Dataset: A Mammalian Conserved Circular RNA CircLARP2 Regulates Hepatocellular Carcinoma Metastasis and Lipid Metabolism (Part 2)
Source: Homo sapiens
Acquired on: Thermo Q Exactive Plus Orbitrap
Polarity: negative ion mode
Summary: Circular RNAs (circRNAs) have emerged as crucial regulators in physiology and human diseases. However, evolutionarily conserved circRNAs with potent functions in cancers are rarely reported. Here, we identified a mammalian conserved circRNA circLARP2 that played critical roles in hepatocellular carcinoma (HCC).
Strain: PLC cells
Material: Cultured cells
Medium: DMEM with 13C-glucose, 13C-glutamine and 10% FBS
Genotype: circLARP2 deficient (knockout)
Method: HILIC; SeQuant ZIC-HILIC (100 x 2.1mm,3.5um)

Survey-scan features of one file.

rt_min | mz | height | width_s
8.30 | 759.529 | 1.8e5 | 2
8.31 | 756.519 | 1.8e5 | 2
8.31 | 102.957 | 6.3e5 | 4
8.31 | 870.414 | 1.8e5 | 2
8.31 | 666.451 | 8.8e5 | 2
8.31 | 734.439 | 3.9e5 | 2
8.31 | 669.461 | 3.1e5 | 3
8.31 | 802.426 | 2.1e5 | 3
8.31 | 114.990 | 2.0e5 | 39
8.31 | 737.449 | 1.7e5 | 3
8.34 | 709.513 | 1.7e5 | 2
8.34 | 132.868 | 2.7e5 | 28
8.34 | 706.503 | 2.2e5 | 2
8.35 | 148.061 | 6.5e5 | 87
8.36 | 223.798 | 2.2e5 | 2
8.36 | 221.800 | 1.6e5 | 2
8.40 | 355.322 | 1.8e5 | 2
8.40 | 621.437 | 1.7e5 | 2
8.40 | 134.865 | 1.5e5 | 20
8.43 | 128.950 | 5.1e5 | 44
8.43 | 288.953 | 1.7e5 | 19
8.43 | 761.546 | 3.0e5 | 3
8.43 | 829.533 | 1.8e5 | 2
8.43 | 732.519 | 1.5e5 | 2
8.45 | 102.957 | 6.7e5 | 8
8.45 | 760.492 | 2.9e5 | 2
8.48 | 114.934 | 1.7e5 | 2
8.48 | 121.029 | 3.1e5 | 28
8.49 | 798.530 | 1.8e5 | 2
8.50 | 877.554 | 1.9e5 | 2
8.50 | 801.541 | 4.2e5 | 2
8.50 | 809.567 | 3.3e5 | 2
8.50 | 808.564 | 2.5e5 | 2
8.50 | 807.561 | 2.4e5 | 2
8.50 | 813.580 | 2.0e5 | 2
8.50 | 869.528 | 2.0e5 | 2
8.52 | 824.546 | 2.4e5 | 2
8.52 | 120.066 | 1.9e5 | 26
8.52 | 895.543 | 1.4e5 | 2
8.52 | 827.556 | 3.7e5 | 2
